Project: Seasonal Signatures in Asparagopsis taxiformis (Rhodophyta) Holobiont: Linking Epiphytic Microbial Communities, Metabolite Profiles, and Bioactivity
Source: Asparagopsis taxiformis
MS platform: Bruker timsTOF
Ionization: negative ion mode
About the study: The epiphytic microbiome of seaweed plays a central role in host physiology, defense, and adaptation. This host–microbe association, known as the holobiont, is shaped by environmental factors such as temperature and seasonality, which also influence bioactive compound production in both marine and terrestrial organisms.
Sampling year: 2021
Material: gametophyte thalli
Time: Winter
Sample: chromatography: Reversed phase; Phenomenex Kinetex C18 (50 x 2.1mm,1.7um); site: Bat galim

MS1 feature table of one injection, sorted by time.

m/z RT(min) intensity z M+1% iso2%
227.202 8.03 1.4e5 1 16 -
638.513 8.03 5.4e3 - - -
636.516 8.03 4.9e3 - - -
640.511 8.03 4.4e3 - - -
250.145 8.11 9.1e3 - - -
286.891 8.15 3.0e3 - - -
269.285 8.20 5.1e3 - - -
666.060 8.22 5.4e3 1 55 -
246.899 8.24 3.2e3 - - -
329.213 8.26 4.6e3 - - -
205.160 8.28 2.2e5 1 15 -
253.218 8.36 1.6e5 1 17 -
281.249 8.43 1.0e4 1 22 -
229.160 8.45 3.2e3 - - -
325.081 8.47 8.3e3 - - -
327.079 8.47 8.3e3 - - -
241.218 8.51 1.4e5 1 17 -
469.239 8.53 3.5e3 1 35 -
353.307 8.55 2.4e4 1 25 -
301.218 8.55 8.8e3 1 26 -
279.234 8.57 5.5e4 1 18 -
343.268 8.59 2.5e3 - - -
429.248 8.61 6.1e3 - - -
329.213 8.61 3.2e3 - - -
433.333 8.61 3.1e3 - - -
373.068 8.63 1.3e4 - - -
134.973 8.63 2.6e3 - - -
489.269 8.68 2.8e3 - - -
484.306 8.70 4.3e3 - - -
439.307 8.70 3.3e3 - - -
305.198 8.76 4.9e4 1 25 8
351.203 8.76 3.3e3 - - -
352.323 8.78 2.5e4 1 27 -
412.344 8.78 1.2e4 - - -
334.312 8.78 6.4e3 - - -
267.234 8.81 3.0e4 1 20 -
351.291 8.81 1.1e4 1 28 -
534.303 8.81 5.2e3 - - -
319.228 8.81 3.8e3 - - -
481.333 8.81 3.2e3 - - -
233.191 8.85 9.9e3 - - -
350.307 8.85 5.6e3 - - -
428.338 8.85 2.7e3 - - -
465.225 8.87 3.5e3 1 33 -
255.233 8.98 1.6e6 1 17 2
585.528 8.98 1.5e4 1 50 -
323.220 8.98 8.6e3 - - -
295.226 8.98 8.3e3 - - -
413.015 8.98 6.8e3 - - -
337.236 8.98 5.5e3 - - -
467.231 8.98 4.8e3 1 38 -
373.203 8.98 3.8e3 - - -
411.018 8.98 3.5e3 - - -
313.191 8.98 3.4e3 - - -
415.013 8.98 2.9e3 - - -
729.625 8.98 2.4e3 - - -
284.260 9.01 1.0e4 1 26 -
690.284 9.06 2.5e4 1 29 6
658.278 9.06 4.7e3 - - -
457.041 9.06 3.5e3 - - -
672.293 9.09 3.3e3 - - -
301.218 9.11 2.5e3 - - -
303.233 9.14 1.3e4 1 28 -
409.265 9.16 1.1e4 - - -
281.249 9.19 4.2e5 1 20 -
408.268 9.19 3.0e4 - - -
446.242 9.19 7.4e3 - - -
611.544 9.19 5.7e3 1 39 -
349.237 9.19 2.8e3 - - -
321.242 9.19 2.8e3 - - -
676.274 9.21 9.9e3 1 29 -
468.289 9.21 8.2e3 1 40 -
496.282 9.21 4.1e3 - - -
295.265 9.24 1.6e4 1 23 -
516.288 9.24 8.6e3 - - -
686.309 9.27 9.6e4 1 31 -
700.325 9.27 5.0e4 1 32 6
695.312 9.27 1.8e4 1 40 -
681.297 9.27 1.1e4 - - -
640.303 9.27 4.8e3 1 30 -
476.276 9.27 4.2e3 1 35 -
680.318 9.29 8.1e3 - - -
678.278 9.29 3.1e3 1 51 -
407.266 9.34 1.0e5 - - -
269.249 9.34 7.3e4 1 20 -
447.239 9.34 2.9e3 - - -
343.192 9.34 2.8e3 - - -
138.940 9.34 2.4e3 - - -
681.623 9.34 2.4e3 - - -
307.265 9.39 3.3e3 - - -
680.620 9.41 4.6e3 - - -
841.604 9.41 4.0e3 1 59 -
827.589 9.41 3.3e3 1 46 -
443.242 9.44 5.3e4 1 30 46
453.271 9.46 3.0e4 1 33 11
410.267 9.46 2.6e3 - - -
467.287 9.48 2.6e4 - - -
479.374 9.53 7.1e4 1 31 -
465.359 9.53 2.1e4 - - -
242.176 9.59 2.5e4 - - -
503.374 9.59 9.2e3 - - -
672.293 9.59 9.1e3 - - -
517.389 9.59 7.2e3 - - -
715.458 9.59 5.3e3 1 47 -
441.047 9.59 2.9e3 - - -
658.277 9.63 2.1e4 1 29 -
295.155 9.63 5.1e3 - - -
507.369 9.63 3.1e3 - - -
701.442 9.63 2.7e3 - - -
297.280 9.63 2.5e3 - - -
219.139 9.66 2.9e4 1 17 -
281.140 9.66 9.1e3 1 20 -
591.463 9.69 2.4e4 1 41 10
157.124 9.69 1.4e4 - - -
720.295 9.69 4.0e3 - - -
605.479 9.72 9.9e3 1 46 -
716.598 9.72 6.2e3 1 58 -
295.265 9.75 1.2e5 1 21 3
791.544 9.75 3.4e3 1 51 42
124.925 9.78 3.6e3 - - -
126.922 9.78 3.1e3 - - -
172.911 9.78 2.9e3 - - -
369.301 9.81 3.5e4 1 27 -
339.327 9.87 5.2e4 1 23 -
473.282 9.87 5.4e3 - - -
658.278 9.90 3.8e4 1 29 -
672.293 9.90 1.5e4 1 29 -
666.303 9.90 6.0e3 1 38 -
332.297 9.90 5.7e3 1 23 -
305.004 9.90 3.9e3 - - -
612.273 9.90 3.4e3 - - -
488.258 9.90 2.8e3 - - -
686.309 9.93 3.9e5 1 31 6
700.325 9.93 1.4e5 1 32 6
312.291 9.93 2.9e4 1 23 -
516.289 9.93 2.4e4 1 31 -
640.304 9.93 2.0e4 1 28 -
476.276 9.93 1.0e4 1 29 -
391.021 9.93 1.0e4 - - -
496.282 9.93 9.9e3 1 31 -
556.301 9.93 7.3e3 1 35 -
680.319 9.93 6.0e3 1 32 -
405.037 9.93 5.8e3 - - -
345.016 9.93 4.0e3 - - -
536.295 9.93 3.1e3 - - -
283.265 9.96 7.4e5 1 19 2
613.560 9.96 1.6e4 1 43 -
676.279 9.96 1.5e4 1 30 33
365.265 9.96 4.3e3 - - -
874.560 9.96 2.7e3 - - -
441.011 9.99 9.1e3 - - -
441.263 9.99 6.3e3 1 36 -
365.343 10.02 2.0e4 1 26 -
477.359 10.04 2.6e3 - - -
309.281 10.06 1.2e4 - - -
452.295 10.06 3.8e3 - - -
445.369 10.12 4.3e4 1 32 5
239.061 10.12 4.2e3 - - -
165.041 10.12 2.4e3 - - -
405.286 10.18 6.8e3 - - -
732.592 10.18 2.4e3 1 48 -
459.328 10.21 6.8e3 - - -
627.256 10.24 7.5e3 - - -
377.295 10.24 6.1e3 - - -
720.295 10.24 5.0e3 - - -
328.286 10.24 2.8e3 - - -
451.293 10.27 1.1e4 - - -
595.383 10.27 2.5e3 - - -
376.297 10.30 2.6e4 - - -
917.620 10.30 3.6e3 1 57 -
696.615 10.30 3.0e3 - - -
977.642 10.33 1.0e4 1 49 20
963.625 10.33 1.0e4 1 60 20
953.597 10.33 6.3e3 1 48 45
311.296 10.33 4.4e3 - - -
389.310 10.39 1.5e5 1 30 -
375.294 10.39 9.4e4 - - -
367.358 10.39 5.9e4 1 28 4
459.327 10.39 1.2e4 1 38 -
405.037 10.45 2.6e3 - - -
686.309 10.49 1.6e5 1 32 6
700.324 10.49 6.0e4 1 33 6
479.375 10.49 1.3e4 - - -
676.278 10.49 1.2e4 1 29 33
297.280 10.49 7.7e3 - - -
391.021 10.49 4.6e3 - - -
332.296 10.49 3.5e3 - - -
496.282 10.49 3.1e3 - - -
393.374 10.52 1.3e4 1 28 -
829.568 10.52 3.1e3 1 45 -
329.289 10.55 1.1e5 1 26 6
391.311 10.55 9.4e3 1 21 -
365.342 10.55 8.7e3 1 32 -
668.318 10.61 1.2e4 1 32 -
417.341 10.61 7.3e3 1 30 -
818.308 10.61 5.6e3 - - -
832.324 10.61 5.0e3 1 44 -
480.378 10.61 4.9e3 - - -
682.333 10.61 4.3e3 1 34 -
463.343 10.61 3.9e3 - - -
465.359 10.61 3.7e3 - - -
477.358 10.61 3.6e3 - - -
328.286 10.64 2.9e3 - - -
365.285 10.67 4.7e4 1 26 5
823.557 10.67 3.7e4 1 46 13
837.573 10.67 2.7e4 1 54 18
813.528 10.67 1.3e4 1 58 47
411.291 10.67 8.9e3 1 32 -
720.295 10.67 5.2e3 1 33 -
777.552 10.67 3.7e3 1 50 -
734.309 10.67 3.2e3 - - -
425.306 10.67 3.0e3 - - -
112.986 10.70 2.3e4 - - -
459.327 10.70 8.2e3 - - -
130.944 10.70 5.6e3 - - -
351.203 10.70 3.8e3 - - -
172.843 10.70 3.6e3 - - -
827.587 10.70 2.8e3 1 54 -
625.505 10.70 2.7e3 - - -
665.490 10.70 2.6e3 - - -
519.391 10.74 3.2e5 1 38 13
449.295 10.74 5.2e4 1 39 -
689.580 10.74 3.8e4 - - -
326.271 10.74 1.3e4 1 27 -
695.428 10.74 1.1e4 1 44 -
747.527 10.74 9.4e3 1 40 20
409.311 10.74 9.2e3 - - -
761.543 10.74 7.1e3 1 46 -
282.281 10.74 3.9e3 - - -
736.289 10.74 3.6e3 - - -
737.497 10.74 3.4e3 1 69 53
732.296 10.74 3.2e3 - - -
1003.657 10.74 2.7e3 - - -
344.280 10.74 2.6e3 - - -
989.642 10.74 2.6e3 1 55 -
617.483 10.77 1.1e5 - - -
663.488 10.77 9.4e3 - - -
707.489 10.77 6.2e3 1 52 -
721.503 10.77 5.0e3 1 65 -
307.196 10.77 4.7e3 - - -
182.989 10.77 4.5e3 - - -
763.578 10.77 2.7e3 - - -
831.675 10.80 9.6e3 1 71 -
547.422 10.80 7.7e3 1 42 -
620.484 10.80 7.6e3 - - -
737.469 10.80 4.1e3 1 64 -
395.389 10.80 3.0e3 - - -
614.358 10.80 2.7e3 - - -
534.303 10.80 2.5e3 - - -
717.437 10.86 7.6e3 1 48 -
536.408 10.86 5.7e3 - - -
665.537 10.86 5.1e3 1 54 -
664.490 10.86 4.6e3 - - -
467.232 10.86 4.3e3 1 40 -
292.892 10.86 3.4e3 - - -
707.409 10.86 2.8e3 - - -
611.490 10.86 2.7e3 - - -
742.656 10.86 2.4e3 - - -
336.327 10.89 1.7e5 1 24 -
534.409 10.89 6.1e4 - - -
618.485 10.89 5.5e4 1 41 -
641.573 10.89 3.6e4 1 56 21
785.670 10.89 3.0e4 1 61 28
396.349 10.89 1.6e4 - - -
172.958 10.89 7.8e3 - - -
232.925 10.89 6.5e3 - - -
682.635 10.89 5.7e3 1 49 -
612.332 10.89 4.8e3 1 56 -
762.581 10.89 4.2e3 - - -
691.581 10.89 3.4e3 - - -
561.439 10.89 3.1e3 - - -
708.651 10.89 2.7e3 1 53 -
655.508 10.89 2.6e3 - - -
654.303 10.92 2.6e4 1 30 5
484.306 10.92 1.6e4 1 30 -
715.610 10.92 9.1e3 - - -
476.387 10.92 7.5e3 1 21 -
221.067 10.92 4.3e3 - - -
403.325 10.92 4.2e3 - - -
501.417 10.92 3.4e3 - - -
320.998 10.92 3.3e3 - - -
523.276 10.92 3.0e3 - - -
525.273 10.92 2.6e3 - - -
171.103 10.92 2.4e3 - - -
621.482 10.92 2.4e3 - - -
423.028 10.96 4.7e4 1 10 -
239.078 10.96 3.9e4 - - -
462.359 10.96 2.7e4 1 32 -
677.449 10.96 9.7e3 1 60 34
578.269 10.96 7.0e3 1 35 -
718.611 10.96 6.4e3 1 66 37
638.288 10.96 6.3e3 1 28 -
509.262 10.96 6.2e3 1 40 -
731.446 10.96 5.8e3 1 40 36
118.927 10.96 5.7e3 - - -
759.618 10.96 3.7e3 1 65 -
121.030 10.96 3.2e3 - - -
735.527 10.96 3.0e3 1 62 -
443.142 10.96 2.9e3 - - -
723.498 10.96 2.5e3 1 50 64
719.450 10.96 2.5e3 - - -
718.315 10.99 9.8e5 1 31 6
704.299 10.99 9.4e5 1 32 5
312.291 10.99 2.9e5 1 22 3
473.385 10.99 2.4e5 1 36 11
694.271 10.99 2.3e5 1 29 36
509.362 10.99 2.0e5 1 37 44
687.579 10.99 1.6e5 1 54 -
533.407 10.99 1.5e5 - - -
677.550 10.99 1.1e5 1 53 52
701.594 10.99 9.8e4 1 52 22
533.352 10.99 6.2e4 1 42 19
587.340 10.99 3.9e4 1 42 52
653.459 10.99 3.3e4 1 55 51
593.374 10.99 2.2e4 1 45 22
551.363 10.99 2.2e4 1 45 22
409.012 10.99 1.9e4 1 10 -
598.276 10.99 1.7e4 1 31 -
690.581 10.99 1.3e4 - - -
658.292 10.99 1.1e4 1 34 -
306.200 10.99 1.1e4 - - -
611.330 10.99 9.9e3 - - -
705.580 10.99 8.7e3 1 51 45
597.369 10.99 8.0e3 1 42 -
569.329 10.99 7.4e3 1 57 58
849.573 10.99 6.3e3 1 57 -
761.578 10.99 6.1e3 - - -
728.640 10.99 5.2e3 - - -
695.511 10.99 4.6e3 1 47 -
357.320 10.99 4.5e3 - - -
719.551 10.99 4.3e3 1 55 -
863.589 10.99 4.1e3 1 59 -
537.394 10.99 4.0e3 1 35 50
726.626 10.99 4.0e3 - - -
479.306 10.99 3.9e3 1 36 60
765.555 10.99 3.3e3 1 62 -
539.327 10.99 3.1e3 - - -
647.307 10.99 3.0e3 - - -
555.267 10.99 2.8e3 - - -
710.266 10.99 2.7e3 - - -
845.636 10.99 2.6e3 1 84 -
839.545 10.99 2.4e3 1 60 -
455.272 10.99 2.4e3 - - -
787.558 11.02 8.8e4 1 46 14
579.358 11.02 3.4e4 1 42 20
535.408 11.02 2.2e4 - - -
727.537 11.02 1.4e4 1 48 13
821.542 11.02 1.3e4 1 53 -
821.647 11.02 1.0e4 1 64 62
835.558 11.02 8.8e3 1 57 -
729.628 11.02 6.0e3 1 59 29
723.455 11.02 5.2e3 1 57 35
241.075 11.02 4.8e3 - - -
705.475 11.02 4.7e3 1 45 -
549.384 11.02 4.5e3 - - -
719.488 11.02 4.4e3 1 49 -
419.152 11.02 4.1e3 - - -
811.513 11.02 3.9e3 1 54 -
299.045 11.02 3.8e3 - - -
755.528 11.02 3.7e3 1 55 64
515.282 11.02 3.6e3 - - -
833.678 11.02 3.5e3 - - -
611.384 11.02 3.1e3 1 54 -
657.335 11.02 3.0e3 1 52 -
746.347 11.02 2.9e3 - - -
709.526 11.02 2.9e3 - - -
681.488 11.02 2.5e3 - - -
194.906 11.02 2.4e3 - - -
174.077 11.02 2.3e3 - - -
773.542 11.05 1.1e5 1 46 13
763.514 11.05 3.7e4 1 44 41
365.165 11.05 1.7e4 1 31 15
648.312 11.05 1.0e4 1 44 -
668.318 11.05 9.1e3 1 34 -
114.934 11.05 8.6e3 - - -
815.589 11.05 6.4e3 1 49 -
662.328 11.05 6.2e3 1 40 -
240.079 11.05 6.1e3 - - -
680.620 11.05 4.2e3 1 59 -
383.175 11.05 2.8e3 - - -
585.361 11.05 2.7e3 - - -
116.929 11.08 1.7e5 - - -
801.573 11.08 8.9e3 - - -
380.714 11.08 5.9e3 - - -
127.001 11.08 4.5e3 - - -
525.311 11.08 3.8e3 - - -
485.272 11.08 3.5e3 - - -
141.017 11.08 3.1e3 - - -
311.296 11.11 2.5e4 - - -
117.929 11.11 2.1e4 - - -
732.331 11.11 3.2e3 - - -
564.345 11.15 7.6e3 - - -
161.100 11.15 6.4e3 - - -
802.577 11.15 4.2e3 - - -
791.543 11.15 4.1e3 1 50 41
711.423 11.15 2.5e3 - - -
118.918 11.19 4.4e4 - - -
337.312 11.19 1.3e4 1 28 -
434.309 11.21 1.3e4 1 35 -
364.323 11.22 2.9e3 - - -
